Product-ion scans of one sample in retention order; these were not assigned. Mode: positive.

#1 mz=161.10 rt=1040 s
• 77.0349 [4]
• 81.0688 [16]
• 91.0512 [39]
• 105.0642 [9]
• 105.0739 [7]
• 117.0681 [15]
• 118.0573 [40]
• 119.0844 [40]
• 128.0507 [10]
• 133.0653 [100]
• 133.1011 [16]
• 146.0843 [17]

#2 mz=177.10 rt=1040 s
• 57.9352 [12]
• 59.9294 [47]
• 65.0400 [20]
• 67.0557 [4]
• 91.0625 [16]
• 94.9008 [91]
• 109.1029 [23]
• 115.0484 [23]
• 135.1156 [32]
• 135.9257 [100]
• 149.0224 [74]
• 149.0314 [37]
• 149.0950 [67]
• 159.1134 [27]

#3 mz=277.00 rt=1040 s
• 57.0690 [12]
• 83.0861 [15]
• 91.0507 [62]
• 107.0514 [68]
• 133.0738 [56]
• 133.1056 [38]
• 235.1626 [100]
• 235.1718 [50]

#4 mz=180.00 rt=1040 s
• 108.0784 [100]

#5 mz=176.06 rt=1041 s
• 93.9016 [100]

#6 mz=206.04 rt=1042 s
• 206.0786 [100]

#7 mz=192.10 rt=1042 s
• 118.9389 [45]
• 149.1137 [100]

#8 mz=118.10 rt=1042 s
• 55.9340 [4]
• 58.0648 [100]
• 59.0720 [31]
• 59.9293 [16]
• 61.9269 [5]
• 72.9389 [10]
• 76.9316 [15]

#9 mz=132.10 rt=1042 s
• 61.9292 [5]
• 62.9283 [100]
• 86.0983 [8]
• 88.9433 [6]
• 90.9030 [32]
• 103.9546 [35]

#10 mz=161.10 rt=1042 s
• 73.9259 [7]
• 91.0534 [24]
• 126.9760 [37]
• 131.0612 [19]
• 133.0627 [100]

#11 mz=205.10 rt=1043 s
• 123.0777 [54]
• 149.0218 [100]

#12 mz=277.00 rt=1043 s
• 147.1124 [100]
• 217.8625 [30]
• 235.1673 [32]

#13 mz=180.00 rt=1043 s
• 73.0317 [82]
• 108.0810 [100]

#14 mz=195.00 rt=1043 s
• 65.0360 [10]
• 77.0362 [35]
• 93.0327 [17]
• 95.0479 [100]
• 108.0523 [9]
• 121.0276 [65]
• 121.0682 [6]
• 121.0992 [6]
• 139.0373 [6]
• 139.0475 [9]
• 149.0600 [31]
• 163.0739 [33]
• 167.0676 [89]
• 177.0520 [10]

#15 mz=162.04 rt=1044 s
• 57.9341 [14]
• 70.0671 [7]
• 73.0276 [100]
• 116.0687 [65]
• 134.0762 [9]
• 146.0938 [8]
• 147.1062 [9]

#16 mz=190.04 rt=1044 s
• 148.8926 [100]

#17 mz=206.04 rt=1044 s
• 73.0277 [100]

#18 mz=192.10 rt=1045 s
• 192.1727 [100]

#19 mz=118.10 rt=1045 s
• 55.9350 [6]
• 57.9343 [5]
• 58.0655 [100]
• 59.0730 [28]
• 59.9323 [19]
• 61.9278 [18]
• 72.9358 [8]
• 76.9327 [16]

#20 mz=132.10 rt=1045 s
• 61.9275 [5]
• 62.9282 [100]
• 71.9318 [9]
• 90.9025 [13]
• 103.9540 [28]

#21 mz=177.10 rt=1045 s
• 57.9327 [9]
• 59.9309 [13]
• 77.0317 [7]
• 79.0530 [7]
• 94.9007 [80]
• 98.9600 [21]
• 100.9559 [33]
• 107.0842 [13]
• 121.0279 [18]
• 121.1080 [9]
• 131.0599 [19]
• 135.9273 [100]
• 149.0220 [67]
• 149.0296 [10]

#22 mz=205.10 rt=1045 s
• 123.0798 [64]
• 135.0833 [38]
• 143.0869 [39]
• 149.0158 [100]

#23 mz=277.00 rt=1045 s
• 55.0556 [29]
• 123.0771 [14]
• 135.1079 [61]
• 187.0715 [36]
• 235.1697 [100]

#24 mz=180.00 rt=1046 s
• 73.0289 [43]
• 96.9386 [100]

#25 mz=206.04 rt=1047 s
• 73.0271 [100]
• 120.9713 [86]
• 123.0771 [43]

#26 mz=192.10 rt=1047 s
• 73.0283 [100]

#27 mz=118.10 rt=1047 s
• 55.9336 [5]
• 58.0648 [100]
• 59.0725 [24]
• 59.9296 [13]
• 61.9267 [8]
• 71.9299 [7]
• 72.9367 [9]
• 76.9331 [23]
• 89.9394 [16]

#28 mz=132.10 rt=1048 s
• 62.9281 [100]
• 90.9008 [8]
• 102.9544 [5]
• 103.9476 [5]
• 103.9583 [25]

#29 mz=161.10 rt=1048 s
• 79.0573 [14]
• 84.9575 [10]
• 91.0526 [15]
• 133.0721 [6]
• 133.1030 [6]
• 145.0772 [19]
• 146.0855 [38]
• 161.1018 [100]

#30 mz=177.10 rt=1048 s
• 59.9307 [13]
• 65.0422 [46]
• 77.0366 [15]
• 91.0553 [29]
• 93.0350 [13]
• 94.8998 [68]
• 95.0866 [13]
• 121.0241 [47]
• 135.9257 [100]
• 149.0254 [80]
• 159.0954 [9]
• 177.0986 [18]

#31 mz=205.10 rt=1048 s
• 123.0812 [100]
• 130.0848 [8]
• 149.0286 [25]

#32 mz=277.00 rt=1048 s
• 57.0689 [22]
• 119.0877 [64]
• 129.8820 [100]
• 135.9246 [68]
• 199.0218 [83]

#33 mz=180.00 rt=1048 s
• 108.0790 [100]
• 136.0834 [56]

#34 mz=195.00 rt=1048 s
• 51.0209 [13]
• 65.0379 [10]
• 77.0371 [61]
• 93.0351 [26]
• 95.0483 [65]
• 107.0873 [8]
• 121.0274 [77]
• 121.0956 [4]
• 123.0810 [18]
• 139.0381 [6]
• 149.0600 [65]
• 163.0744 [5]
• 167.0688 [100]
• 177.0935 [5]

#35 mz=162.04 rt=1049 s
• 58.9394 [8]
• 70.0623 [31]
• 73.0275 [100]
• 88.0749 [7]
• 98.9571 [5]
• 116.0699 [87]
• 119.0799 [12]
• 144.0655 [16]
• 146.0990 [16]
• 147.1056 [6]

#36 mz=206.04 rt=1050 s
• 73.0270 [100]
• 162.1292 [99]

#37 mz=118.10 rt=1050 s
• 55.9345 [6]
• 58.0647 [100]
• 59.0723 [43]
• 59.9291 [12]
• 72.9370 [14]
• 76.9293 [17]
• 76.9433 [5]

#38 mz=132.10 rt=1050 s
• 61.9299 [7]
• 62.9289 [100]
• 63.9275 [7]
• 71.9245 [7]
• 90.9037 [9]
• 103.9530 [38]
• 113.9591 [9]

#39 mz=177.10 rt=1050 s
• 59.9285 [8]
• 65.0353 [6]
• 65.0391 [9]
• 91.0521 [10]
• 94.9016 [59]
• 121.0264 [12]
• 135.1159 [21]
• 135.9267 [93]
• 149.0225 [100]

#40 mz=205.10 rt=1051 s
• 77.0384 [14]
• 121.1009 [18]
• 123.0777 [12]
• 149.0269 [100]

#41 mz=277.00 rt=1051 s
• 108.0128 [79]
• 171.1111 [100]

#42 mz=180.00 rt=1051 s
• 108.0759 [100]

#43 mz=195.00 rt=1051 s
• 77.0371 [23]
• 91.0552 [4]
• 93.0303 [4]
• 95.0485 [71]
• 121.0273 [65]
• 139.0426 [15]
• 149.0617 [34]
• 163.0715 [9]
• 167.0689 [100]
• 177.0586 [15]

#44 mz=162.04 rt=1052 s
• 58.9399 [10]
• 70.0611 [6]
• 73.0277 [100]
• 99.9680 [16]
• 116.0687 [54]
• 116.0799 [16]
• 131.0734 [9]
• 132.0748 [12]
• 134.0695 [6]
• 146.0957 [14]
• 146.1066 [10]
• 147.1073 [16]

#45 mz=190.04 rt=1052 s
• 62.9275 [100]

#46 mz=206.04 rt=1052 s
• 206.0968 [100]

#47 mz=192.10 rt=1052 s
• 192.1050 [100]
• 192.1382 [100]
• 192.1568 [75]

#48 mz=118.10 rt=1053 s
• 58.0643 [100]
• 59.0729 [27]
• 59.9293 [14]
• 61.9259 [11]
• 71.9304 [7]
• 72.9353 [10]
• 76.9322 [19]

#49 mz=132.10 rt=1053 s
• 62.9279 [100]
• 72.9374 [11]
• 90.9027 [19]
• 102.9511 [13]
• 103.9554 [51]

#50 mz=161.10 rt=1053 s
• 57.9331 [16]
• 77.0383 [13]
• 133.0664 [100]
• 146.0785 [12]
• 146.0938 [31]

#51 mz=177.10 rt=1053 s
• 59.9293 [18]
• 65.0383 [16]
• 94.9010 [100]
• 100.9511 [29]
• 121.0312 [29]
• 135.9129 [10]
• 135.9279 [63]
• 149.0214 [96]

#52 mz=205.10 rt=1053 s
• 65.0366 [7]
• 123.0777 [100]
• 149.0233 [32]
• 177.1262 [12]

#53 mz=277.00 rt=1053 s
• 57.0683 [33]
• 105.0625 [44]
• 133.0988 [100]
• 235.1661 [66]

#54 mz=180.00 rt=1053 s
• 108.0800 [100]
• 134.0679 [74]
• 137.9263 [75]

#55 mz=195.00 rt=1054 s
• 51.0218 [7]
• 65.0381 [6]
• 67.0526 [6]
• 77.0376 [48]
• 79.0518 [13]
• 93.0303 [12]
• 95.0481 [78]
• 107.0502 [7]
• 121.0285 [41]
• 136.0490 [7]
• 139.0367 [33]
• 149.0580 [14]
• 163.0740 [10]
• 167.0691 [100]

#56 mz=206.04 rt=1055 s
• 206.1236 [67]
• 206.1915 [100]

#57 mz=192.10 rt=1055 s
• 121.0940 [100]

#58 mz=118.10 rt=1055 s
• 57.9362 [5]
• 58.0654 [100]
• 59.0726 [30]
• 59.9285 [27]
• 61.9283 [14]
• 72.9390 [9]
• 76.9303 [19]
• 89.9410 [6]
• 98.9551 [4]

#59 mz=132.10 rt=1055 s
• 55.9330 [6]
• 57.9379 [10]
• 61.9269 [8]
• 62.9278 [100]
• 63.9246 [5]
• 90.9036 [31]
• 103.9535 [54]

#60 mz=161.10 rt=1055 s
• 57.9369 [84]
• 84.9582 [38]
• 105.0713 [57]
• 114.9574 [74]
• 133.0643 [24]
• 146.0800 [100]

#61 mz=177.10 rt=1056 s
• 59.9285 [9]
• 65.0395 [12]
• 91.0531 [22]
• 94.8987 [100]
• 98.9598 [21]
• 115.0528 [8]
• 121.0459 [29]
• 135.9249 [74]
• 149.0200 [63]

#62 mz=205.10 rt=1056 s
• 65.0446 [33]
• 109.1013 [29]
• 123.0787 [45]
• 149.0214 [100]
• 149.1313 [33]
• 160.9884 [87]

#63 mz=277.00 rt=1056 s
• 55.0534 [11]
• 115.0604 [32]
• 133.1063 [17]
• 183.0353 [100]
• 189.0897 [61]

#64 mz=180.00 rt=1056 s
• 73.0241 [50]
• 73.0325 [100]
• 134.1057 [68]

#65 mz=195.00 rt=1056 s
• 51.0239 [5]
• 65.0366 [4]
• 77.0386 [51]
• 95.0480 [62]
• 121.0271 [82]
• 121.0602 [7]
• 123.0826 [13]
• 136.0481 [6]
• 149.0607 [57]
• 163.0763 [16]
• 167.0683 [100]
• 177.0929 [9]

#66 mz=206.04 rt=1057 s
• 123.0795 [100]

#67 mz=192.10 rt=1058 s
• 146.0957 [100]

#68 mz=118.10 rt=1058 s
• 55.9288 [7]
• 58.0648 [100]
• 59.0722 [39]
• 59.9290 [13]
• 61.9262 [9]
• 71.9291 [8]
• 72.0826 [6]
• 72.9375 [4]
• 76.9335 [18]

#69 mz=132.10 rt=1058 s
• 61.9227 [7]
• 61.9266 [11]
• 62.9282 [100]
• 90.9001 [8]
• 90.9046 [6]
• 103.9561 [92]

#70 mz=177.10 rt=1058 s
• 57.9353 [4]
• 59.0456 [7]
• 65.0361 [16]
• 94.8999 [46]
• 98.9621 [9]
• 100.9541 [29]
• 123.1139 [29]
• 135.9245 [100]
• 149.0250 [23]
• 159.0830 [7]

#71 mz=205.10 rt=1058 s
• 117.9582 [30]
• 123.0779 [100]
• 145.9653 [25]

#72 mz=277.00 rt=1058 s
• 127.0502 [22]
• 129.8844 [44]
• 135.9262 [89]
• 170.8880 [100]

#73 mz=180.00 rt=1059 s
• 65.0372 [100]
• 73.0277 [53]
• 108.0801 [97]

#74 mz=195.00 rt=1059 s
• 65.0380 [10]
• 67.0596 [7]
• 77.0384 [71]
• 95.0484 [86]
• 121.0252 [54]
• 123.0819 [7]
• 137.0931 [8]
• 139.0423 [10]
• 149.0531 [17]
• 149.0617 [28]
• 163.0720 [44]
• 165.0678 [8]
• 167.0691 [100]
• 177.0942 [13]

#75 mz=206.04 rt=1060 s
• 206.1931 [100]

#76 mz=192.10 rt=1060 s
• 59.9290 [45]
• 132.8977 [100]

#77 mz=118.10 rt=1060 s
• 58.0644 [100]
• 59.0725 [35]
• 59.9297 [20]
• 61.9271 [16]
• 71.9280 [9]
• 72.9368 [19]
• 76.9333 [22]

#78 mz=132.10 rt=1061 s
• 61.9287 [7]
• 62.9286 [100]
• 90.9052 [19]
• 90.9427 [9]
• 103.9549 [35]

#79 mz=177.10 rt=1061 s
• 59.9285 [20]
• 65.0378 [12]
• 79.0563 [9]
• 94.8985 [65]
• 98.9601 [10]
• 115.0556 [7]
• 121.0236 [11]
• 135.9246 [100]
• 149.0207 [87]

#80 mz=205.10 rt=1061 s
• 121.1021 [33]
• 123.0781 [100]
• 149.0259 [32]
• 205.0981 [28]

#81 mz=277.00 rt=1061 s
• 217.0892 [96]
• 235.8507 [100]

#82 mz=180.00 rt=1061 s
• 73.0276 [100]

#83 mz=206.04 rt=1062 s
• 73.0275 [100]

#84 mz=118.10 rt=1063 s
• 57.9416 [8]
• 58.0652 [100]
• 59.0725 [29]
• 59.9288 [8]
• 61.9280 [9]
• 72.9374 [13]
• 76.9321 [15]

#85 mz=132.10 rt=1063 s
• 62.9284 [100]
• 63.9279 [4]
• 90.9032 [14]
• 102.9517 [9]
• 103.9534 [32]

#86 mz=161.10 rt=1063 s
• 65.0347 [21]
• 91.0532 [69]
• 105.0747 [20]
• 117.0701 [100]
• 128.0599 [15]
• 133.0661 [49]
• 146.0835 [32]

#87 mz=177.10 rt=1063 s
• 59.9294 [24]
• 65.0404 [19]
• 67.0521 [23]
• 77.0371 [25]
• 79.0515 [35]
• 91.0512 [40]
• 93.0329 [18]
• 93.0689 [14]
• 93.0785 [14]
• 94.8975 [78]
• 121.0289 [31]
• 121.1037 [36]
• 135.9247 [100]
• 149.0234 [74]

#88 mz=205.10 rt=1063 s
• 67.0530 [26]
• 79.0503 [27]
• 79.0577 [18]
• 93.0700 [89]
• 105.0624 [52]
• 117.9549 [100]
• 123.0785 [91]
• 135.1142 [24]
• 146.0605 [12]
• 149.0236 [31]

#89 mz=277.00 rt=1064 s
• 121.0246 [58]
• 199.0334 [100]

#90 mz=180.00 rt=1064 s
• 96.8911 [95]
• 108.0781 [100]

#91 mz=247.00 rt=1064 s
• 124.0859 [100]

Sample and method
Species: Mus musculus
Instrument: ABI Sciex 5600 TripleTOF
Material: serum
Treatment: none (chow diet)
Genotype: Ahr heterozygous (Ahr+/-)
Sample: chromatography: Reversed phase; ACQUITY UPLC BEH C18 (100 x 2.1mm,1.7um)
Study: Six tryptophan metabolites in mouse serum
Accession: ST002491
